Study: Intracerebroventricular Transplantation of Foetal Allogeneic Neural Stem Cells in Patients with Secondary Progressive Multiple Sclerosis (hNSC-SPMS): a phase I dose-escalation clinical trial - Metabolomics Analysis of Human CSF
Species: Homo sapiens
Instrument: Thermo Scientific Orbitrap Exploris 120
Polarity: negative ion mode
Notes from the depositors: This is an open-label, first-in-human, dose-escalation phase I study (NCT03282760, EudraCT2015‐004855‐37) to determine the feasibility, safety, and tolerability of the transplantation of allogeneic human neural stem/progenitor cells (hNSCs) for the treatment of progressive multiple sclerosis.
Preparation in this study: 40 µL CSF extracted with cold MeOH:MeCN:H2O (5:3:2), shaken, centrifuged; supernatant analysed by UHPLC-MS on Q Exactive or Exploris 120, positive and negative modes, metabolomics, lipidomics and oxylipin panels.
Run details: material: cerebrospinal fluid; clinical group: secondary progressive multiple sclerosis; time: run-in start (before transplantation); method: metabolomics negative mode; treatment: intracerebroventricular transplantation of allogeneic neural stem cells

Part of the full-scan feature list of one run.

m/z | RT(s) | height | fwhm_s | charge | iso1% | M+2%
99.0088 | 38 | 1.0e5 | 3 | - | - | -
720.1505 | 38 | 9.9e4 | 2 | - | - | -
296.7054 | 38 | 7.9e4 | 2 | - | - | -
171.0412 | 38 | 7.9e4 | 2 | - | - | -
874.0074 | 38 | 7.7e4 | 2 | - | - | -
85.0294 | 38 | 7.8e5 | 2 | - | - | -
481.6595 | 38 | 2.7e5 | 5 | - | - | -
193.9790 | 38 | 2.4e5 | 2 | - | - | -
98.9668 | 38 | 1.7e5 | 2 | - | - | -
289.1155 | 38 | 1.5e5 | 2 | - | - | -
66.0098 | 38 | 1.3e5 | 3 | - | - | -
275.1249 | 38 | 1.1e5 | 4 | - | - | -
303.9798 | 38 | 8.1e4 | 2 | - | - | -
785.6694 | 38 | 6.4e4 | 2 | - | - | -
171.0065 | 38 | 6.1e5 | 2 | - | - | -
80.9749 | 38 | 2.7e5 | 3 | - | - | -
231.0987 | 38 | 2.2e5 | 3 | - | - | -
836.0090 | 38 | 2.0e5 | 2 | 1 | 70 | -
423.0740 | 38 | 1.9e5 | 3 | - | - | -
170.8322 | 38 | 1.8e5 | 2 | - | - | -
697.3297 | 38 | 1.2e5 | 2 | - | - | -
659.9967 | 38 | 1.0e5 | 2 | - | - | -
225.0615 | 38 | 1.0e5 | 3 | - | - | -
840.9972 | 38 | 7.6e4 | 1 | - | - | -
147.0299 | 38 | 7.9e5 | 3 | - | - | -
274.1045 | 38 | 7.1e5 | 3 | - | - | -
838.0056 | 38 | 3.9e5 | 2 | - | - | -
695.3321 | 38 | 2.3e5 | 1 | - | - | -
259.0130 | 38 | 2.0e5 | 2 | - | - | -
117.0194 | 38 | 1.9e5 | 2 | - | - | -
307.1148 | 38 | 1.9e5 | 3 | - | - | -
693.3352 | 38 | 1.7e5 | 2 | - | - | -
132.0303 | 38 | 1.6e5 | 3 | - | - | -
89.9697 | 38 | 1.5e5 | 3 | - | - | -
329.4829 | 38 | 1.4e5 | 3 | - | - | -
245.1143 | 38 | 1.1e5 | 3 | - | - | -
872.6761 | 38 | 1.1e5 | 2 | - | - | -
462.9895 | 38 | 1.0e5 | 2 | - | - | -
837.5055 | 38 | 8.3e4 | 1 | - | - | -
606.3276 | 38 | 6.6e4 | 1 | - | - | -
571.1116 | 39 | 6.7e5 | 4 | 1 | 43 | 54
70.9461 | 39 | 5.2e5 | 2 | - | - | -
142.9729 | 39 | 4.6e5 | 2 | - | - | -
140.9759 | 39 | 4.0e5 | 2 | - | - | -
170.8294 | 39 | 3.9e5 | 3 | - | - | -
191.0558 | 39 | 3.7e5 | 3 | - | - | -
87.9726 | 39 | 3.2e5 | 2 | - | - | -
72.9431 | 39 | 3.2e5 | 2 | - | - | -
195.9759 | 39 | 2.7e5 | 2 | - | - | -
647.1276 | 39 | 2.3e5 | 2 | - | - | -
646.1307 | 39 | 2.1e5 | 3 | - | - | -
695.9980 | 39 | 2.0e5 | 2 | - | - | -
197.9732 | 39 | 2.0e5 | 2 | - | - | -
123.9493 | 39 | 1.3e5 | 2 | - | - | -
301.9826 | 39 | 1.2e5 | 2 | - | - | -
425.0710 | 39 | 1.2e5 | 3 | - | - | -
501.0870 | 39 | 1.1e5 | 3 | - | - | -
125.9464 | 39 | 1.0e5 | 2 | - | - | -
721.1475 | 39 | 9.4e4 | 2 | - | - | -
393.2776 | 39 | 9.1e4 | 3 | - | - | -
154.9337 | 39 | 1.1e6 | 1 | - | - | -
204.8253 | 39 | 1.0e6 | 1 | - | - | -
497.0928 | 39 | 8.6e5 | 4 | 1 | 30 | 77
248.9658 | 39 | 7.1e5 | 1 | - | - | -
202.8283 | 39 | 5.8e5 | 1 | - | - | -
250.9630 | 39 | 2.9e5 | 1 | - | - | -
365.2464 | 39 | 2.6e5 | 4 | 1 | 27 | -
170.9113 | 39 | 1.3e5 | 2 | - | - | -
182.9472 | 39 | 1.0e6 | 1 | - | - | -
789.4672 | 40 | 1.2e6 | 1 | - | - | -
156.8779 | 40 | 6.3e5 | 1 | - | - | -
284.7749 | 40 | 1.4e6 | 1 | - | - | -
286.7721 | 40 | 9.9e5 | 1 | - | - | -
282.7779 | 40 | 8.3e5 | 1 | - | - | -
124.9914 | 40 | 6.6e5 | 1 | - | - | -
108.9020 | 40 | 5.2e5 | 1 | - | - | -
125.0011 | 40 | 3.5e5 | 1 | - | - | -
205.0175 | 40 | 6.4e5 | 1 | - | - | -
262.9762 | 40 | 3.3e5 | 2 | - | - | -
189.0405 | 41 | 1.2e6 | 1 | - | - | -
334.9505 | 41 | 8.4e5 | 1 | - | - | -
321.0180 | 41 | 8.4e5 | 1 | - | - | -
78.9189 | 41 | 7.1e5 | 8 | - | - | -
128.0353 | 41 | 5.9e5 | 1 | - | - | -
276.9918 | 41 | 1.4e6 | 3 | - | - | -
513.0554 | 41 | 1.2e6 | 1 | - | - | -
403.0000 | 41 | 1.0e6 | 8 | - | - | -
676.9781 | 41 | 9.5e5 | 1 | - | - | -
581.0430 | 41 | 9.3e5 | 1 | - | - | -
267.0722 | 41 | 8.1e5 | 1 | - | - | -
325.1253 | 41 | 7.9e5 | 1 | - | - | -
213.0493 | 41 | 7.3e5 | 1 | - | - | -
229.0693 | 41 | 6.7e5 | 1 | - | - | -
772.9972 | 41 | 6.3e5 | 1 | - | - | -
595.0585 | 41 | 5.8e5 | 1 | - | - | -
830.9491 | 41 | 4.0e5 | 8 | - | - | -
275.0540 | 41 | 3.8e5 | 1 | - | - | -
484.9772 | 41 | 3.6e5 | 1 | - | - | -
219.0455 | 41 | 3.4e5 | 1 | - | - | -
677.0615 | 41 | 3.2e5 | 1 | - | - | -
